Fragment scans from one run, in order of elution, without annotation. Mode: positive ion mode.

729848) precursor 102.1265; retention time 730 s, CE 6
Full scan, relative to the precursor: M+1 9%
{"Mz": [102.126,100.078,100.020,100.110,100.034], "i": [100,7,3,1,1]}

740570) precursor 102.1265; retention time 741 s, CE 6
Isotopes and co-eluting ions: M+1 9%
{"Mz": [102.126,100.079,100.019,100.111,100.038], "i": [100,4,3,1,1]}

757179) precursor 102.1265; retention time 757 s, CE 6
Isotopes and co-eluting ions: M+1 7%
{"Mz": [102.126,100.083,100.035,100.021,100.112], "i": [100,5,1,1,1]}

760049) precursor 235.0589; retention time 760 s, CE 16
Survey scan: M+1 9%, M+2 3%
{"Mz": [235.059,170.079,131.116,193.082,100.075,142.084,230.246,102.088,160.061,193.067], "i": [100,24,23,23,21,18,16,16,13,12]}

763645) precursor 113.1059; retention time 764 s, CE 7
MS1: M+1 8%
{"Mz": [111.042,113.106,110.069,111.078,110.035,102.054,103.054,100.082,111.088], "i": [100,73,6,5,4,3,3,2,2]}

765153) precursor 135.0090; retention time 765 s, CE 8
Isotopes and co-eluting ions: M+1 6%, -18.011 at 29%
{"Mz": [103.954,135.009,130.049,105.952,131.116,121.037,131.051,121.099,102.052,105.000], "i": [100,80,56,36,32,31,17,13,9,8]}

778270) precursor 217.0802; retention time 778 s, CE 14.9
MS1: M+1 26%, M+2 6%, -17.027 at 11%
{"Mz": [159.046,176.072,160.058,212.092,126.054,131.014,121.029,114.054,116.999,154.047], "i": [100,50,22,17,16,12,11,11,11,10]}

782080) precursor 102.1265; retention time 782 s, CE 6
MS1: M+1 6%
{"Mz": [102.126,100.074,100.039,100.083,100.021,100.109], "i": [100,5,4,3,3,1]}

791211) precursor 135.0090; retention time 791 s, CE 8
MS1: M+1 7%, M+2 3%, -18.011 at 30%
{"Mz": [100.038,135.009,103.954,131.116,121.038,130.048,107.014,104.998,121.102,107.046], "i": [100,43,17,14,12,8,6,6,6,6]}

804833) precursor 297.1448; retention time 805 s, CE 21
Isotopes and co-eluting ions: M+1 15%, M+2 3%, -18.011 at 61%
{"Mz": [132.064,159.046,113.070,127.085,130.049,136.929,176.071,297.145,280.118,111.091], "i": [100,94,88,85,85,80,76,71,70,69]}

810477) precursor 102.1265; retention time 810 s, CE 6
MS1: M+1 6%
{"Mz": [102.126,100.075,100.111], "i": [100,11,3]}

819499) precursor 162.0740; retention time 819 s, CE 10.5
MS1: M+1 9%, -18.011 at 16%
{"Mz": [158.061,159.046,112.075,116.999,103.020,141.036,113.004,114.053,131.014,115.020], "i": [100,77,34,29,16,13,13,11,10,9]}

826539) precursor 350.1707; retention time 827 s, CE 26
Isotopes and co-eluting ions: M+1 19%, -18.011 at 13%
{"Mz": [347.091,112.098,221.092,239.104,350.171,348.093,265.119,196.061,192.054,266.103], "i": [100,35,27,21,19,15,13,13,12,11]}

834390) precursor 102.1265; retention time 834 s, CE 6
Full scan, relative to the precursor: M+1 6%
{"Mz": [102.127,100.079,100.111,100.038,100.021], "i": [100,10,4,3,2]}

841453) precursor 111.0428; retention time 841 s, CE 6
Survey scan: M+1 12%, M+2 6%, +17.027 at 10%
{"Mz": [111.043,102.052,109.075,108.081,109.052,106.027,108.066,100.991,109.008,105.068], "i": [100,4,3,3,3,2,1,1,1,1]}

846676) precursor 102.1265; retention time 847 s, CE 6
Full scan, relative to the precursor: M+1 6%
{"Mz": [102.126,100.076,100.039,100.110,100.018], "i": [100,7,5,2,1]}

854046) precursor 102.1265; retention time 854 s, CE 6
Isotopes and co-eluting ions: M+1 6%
{"Mz": [102.126,100.081,100.110,100.049], "i": [100,10,4,1]}

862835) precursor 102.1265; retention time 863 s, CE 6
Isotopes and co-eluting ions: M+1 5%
{"Mz": [102.126,100.081,100.110,100.038,100.046], "i": [100,7,4,2,1]}

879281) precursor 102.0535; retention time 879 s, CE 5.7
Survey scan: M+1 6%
{"Mz": [102.053,100.075,100.021,100.040,100.095], "i": [100,13,7,7,2]}

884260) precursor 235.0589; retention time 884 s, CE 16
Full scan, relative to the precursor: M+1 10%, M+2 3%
{"Mz": [235.060,193.085,102.090,131.115,109.037,107.058,180.064,169.056,112.098,120.066], "i": [100,38,38,35,30,27,25,24,24,24]}

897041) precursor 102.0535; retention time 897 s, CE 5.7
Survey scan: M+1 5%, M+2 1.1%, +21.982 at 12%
{"Mz": [102.054,100.082,100.038,100.112], "i": [100,35,18,5]}

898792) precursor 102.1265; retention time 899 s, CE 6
{"Mz": [102.126,100.077,100.020,100.036], "i": [100,6,2,1]}

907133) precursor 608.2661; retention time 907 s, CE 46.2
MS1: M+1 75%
{"Mz": [395.192,195.062,363.167,396.195,174.090,227.116,362.806,265.131,397.207,143.079], "i": [100,54,33,26,18,17,16,15,15,13]}

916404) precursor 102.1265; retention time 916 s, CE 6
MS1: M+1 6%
{"Mz": [102.126,100.082,100.036,100.110], "i": [100,5,3,2]}

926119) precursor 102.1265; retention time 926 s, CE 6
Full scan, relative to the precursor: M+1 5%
{"Mz": [102.126,100.080,100.020], "i": [100,7,1]}

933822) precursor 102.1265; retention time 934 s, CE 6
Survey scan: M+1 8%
{"Mz": [102.126,100.111,100.036,100.082,100.018], "i": [100,3,2,2,1]}

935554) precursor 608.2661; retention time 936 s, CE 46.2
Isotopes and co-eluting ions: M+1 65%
{"Mz": [395.193,195.063,363.167,174.090,265.131,227.117,396.196,397.205,365.181,364.171], "i": [100,61,23,21,14,13,12,11,9,9]}

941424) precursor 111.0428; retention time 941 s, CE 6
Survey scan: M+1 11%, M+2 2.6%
{"Mz": [111.043,108.079,109.075,102.035,107.084,108.054,102.054,109.041,100.074,106.068], "i": [100,2,2,1,1,1,1,1,1,1]}

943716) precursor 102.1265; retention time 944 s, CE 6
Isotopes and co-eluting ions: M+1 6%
{"Mz": [102.126,100.081,100.049,100.109,100.018], "i": [100,7,2,1,1]}

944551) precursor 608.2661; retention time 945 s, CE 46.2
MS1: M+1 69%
{"Mz": [395.192,195.063,363.167,396.198,174.089,227.116,365.184,265.132,397.207,143.080], "i": [100,54,28,28,23,16,14,9,8,8]}

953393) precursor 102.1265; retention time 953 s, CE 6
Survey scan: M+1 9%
{"Mz": [102.126,100.083,100.111,100.039], "i": [100,6,2,1]}

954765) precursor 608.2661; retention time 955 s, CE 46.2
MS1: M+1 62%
{"Mz": [395.193,195.063,396.196,227.114,363.168,174.089,265.131,196.065,231.040,381.174], "i": [100,57,29,21,20,19,17,13,13,13]}

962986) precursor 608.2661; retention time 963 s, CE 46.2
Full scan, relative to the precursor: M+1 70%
{"Mz": [395.192,195.063,363.166,174.089,396.196,227.116,143.080,265.131,253.131,164.928], "i": [100,52,29,20,19,18,12,11,10,10]}

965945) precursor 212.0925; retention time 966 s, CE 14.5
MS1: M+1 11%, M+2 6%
{"Mz": [159.045,176.071,212.092,131.014,116.998,160.051,103.019,177.072,129.034,141.036], "i": [100,67,34,20,18,16,15,12,12,12]}

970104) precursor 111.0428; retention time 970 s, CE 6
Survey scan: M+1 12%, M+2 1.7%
{"Mz": [111.043,100.081,103.057,108.068,105.951,109.072,102.055,109.049,104.049], "i": [100,3,2,1,1,1,1,1,1]}

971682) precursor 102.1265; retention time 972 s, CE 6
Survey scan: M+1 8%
{"Mz": [102.126,100.080,100.039,100.021,100.049], "i": [100,5,4,2,2]}

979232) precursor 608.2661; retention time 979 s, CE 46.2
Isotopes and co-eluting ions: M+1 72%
{"Mz": [395.193,195.063,396.196,363.167,174.089,227.114,365.183,265.131,608.260,196.066], "i": [100,63,29,27,21,14,10,9,8,8]}

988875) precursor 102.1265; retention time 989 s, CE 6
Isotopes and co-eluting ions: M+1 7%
{"Mz": [102.126,100.077,100.112,100.036], "i": [100,2,2,1]}

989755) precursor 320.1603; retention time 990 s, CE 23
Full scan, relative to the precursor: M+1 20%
{"Mz": [179.083,320.161,180.087,125.094,127.085,100.074,202.087,238.109,128.068,126.100], "i": [100,59,18,16,12,11,10,9,8,8]}

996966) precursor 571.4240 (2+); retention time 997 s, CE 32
{"Mz": [133.084,116.105,557.434,309.276,177.110,102.067,114.090,124.079,281.048,266.103], "i": [100,28,24,20,18,18,13,11,10,10]}

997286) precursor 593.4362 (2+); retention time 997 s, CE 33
{"Mz": [133.084,177.110,601.461,124.080,111.114,131.068,114.090,116.105,365.999,135.114], "i": [100,18,10,10,9,9,9,9,7,7]}

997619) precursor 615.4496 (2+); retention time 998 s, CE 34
{"Mz": [195.063,395.193,607.260,174.089,397.208,133.085,609.274,608.263,396.196,448.191], "i": [100,67,56,47,32,27,24,23,13,12]}

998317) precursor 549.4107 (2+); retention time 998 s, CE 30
{"Mz": [133.084,116.106,177.109,557.432,102.066,558.437,134.088,143.079,238.107,105.069], "i": [100,34,19,16,15,12,11,10,9,8]}

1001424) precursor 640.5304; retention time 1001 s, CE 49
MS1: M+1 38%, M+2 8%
{"Mz": [116.106,119.082,121.099,195.063,133.083,105.067,107.048,133.062,161.059,209.030], "i": [100,98,95,78,77,72,68,67,66,63]}

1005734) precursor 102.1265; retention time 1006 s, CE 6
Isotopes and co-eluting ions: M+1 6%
{"Mz": [102.126,100.082,100.039], "i": [100,3,1]}

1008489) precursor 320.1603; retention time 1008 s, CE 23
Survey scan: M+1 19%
{"Mz": [179.083,320.159,125.092,180.087,127.085,100.075,312.360,238.108,121.029,128.069], "i": [100,56,19,17,16,11,9,8,7,7]}

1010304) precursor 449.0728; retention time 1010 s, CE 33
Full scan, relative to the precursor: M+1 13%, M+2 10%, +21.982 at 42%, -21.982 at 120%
{"Mz": [149.021,177.125,155.079,229.155,266.102,150.024,142.946,179.083,127.084,161.094], "i": [100,20,14,13,13,10,10,8,8,8]}

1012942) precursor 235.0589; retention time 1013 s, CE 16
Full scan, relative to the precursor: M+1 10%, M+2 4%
{"Mz": [235.058,176.076,131.015,102.090,135.008,155.078,143.161,232.073,230.246,100.076], "i": [100,11,11,10,10,10,10,10,9,9]}

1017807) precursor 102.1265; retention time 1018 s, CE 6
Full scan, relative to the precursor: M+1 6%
{"Mz": [102.126,100.083,100.110], "i": [100,3,2]}

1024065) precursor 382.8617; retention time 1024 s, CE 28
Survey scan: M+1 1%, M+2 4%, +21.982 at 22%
{"Mz": [164.928,372.239,100.074,149.021,266.103,266.875,142.946,169.095,141.101,135.009], "i": [100,30,12,10,10,10,8,7,6,6]}

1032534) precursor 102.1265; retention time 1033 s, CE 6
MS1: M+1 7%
{"Mz": [102.126,100.083,100.109,100.036], "i": [100,3,2,1]}

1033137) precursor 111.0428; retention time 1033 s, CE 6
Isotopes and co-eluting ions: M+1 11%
{"Mz": [111.043,108.080,109.050,109.023,109.079,107.058,101.003], "i": [100,5,4,1,1,1,1]}

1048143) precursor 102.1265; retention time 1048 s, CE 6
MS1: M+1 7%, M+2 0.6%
{"Mz": [102.126,100.075,100.110], "i": [100,3,2]}

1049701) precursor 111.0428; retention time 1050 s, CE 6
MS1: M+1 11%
{"Mz": [111.043,108.078,109.075,109.051,107.058,108.042,109.020,105.032,100.999,100.073], "i": [100,6,5,5,3,2,1,1,1,1]}

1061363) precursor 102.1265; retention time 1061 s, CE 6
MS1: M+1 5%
{"Mz": [102.126,100.074,100.112], "i": [100,2,1]}

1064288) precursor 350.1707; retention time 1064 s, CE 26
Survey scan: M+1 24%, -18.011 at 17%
{"Mz": [350.171,279.134,265.119,143.080,276.996,316.177,266.102,182.957,280.118,266.117], "i": [100,53,40,30,27,26,23,21,21,20]}

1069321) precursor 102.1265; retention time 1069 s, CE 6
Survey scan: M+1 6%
{"Mz": [102.126,100.077,100.039], "i": [100,1,1]}

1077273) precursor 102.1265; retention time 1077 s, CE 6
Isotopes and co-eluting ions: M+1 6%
{"Mz": [102.126,100.079], "i": [100,3]}

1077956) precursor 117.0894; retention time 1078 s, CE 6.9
{"Mz": [114.089,115.122,115.090,107.073,107.058,115.054,104.057,113.004,111.088,102.018], "i": [100,17,11,10,8,7,7,7,5,4]}

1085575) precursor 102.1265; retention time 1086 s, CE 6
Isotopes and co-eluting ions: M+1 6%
{"Mz": [102.127,100.074], "i": [100,1]}

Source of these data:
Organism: Homo sapiens
MS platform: Agilent 6550 QTOF
Sample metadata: material: follicular fluid; method: HILIC positive mode; sample source: Follicular fluid; fertility status: Control
Data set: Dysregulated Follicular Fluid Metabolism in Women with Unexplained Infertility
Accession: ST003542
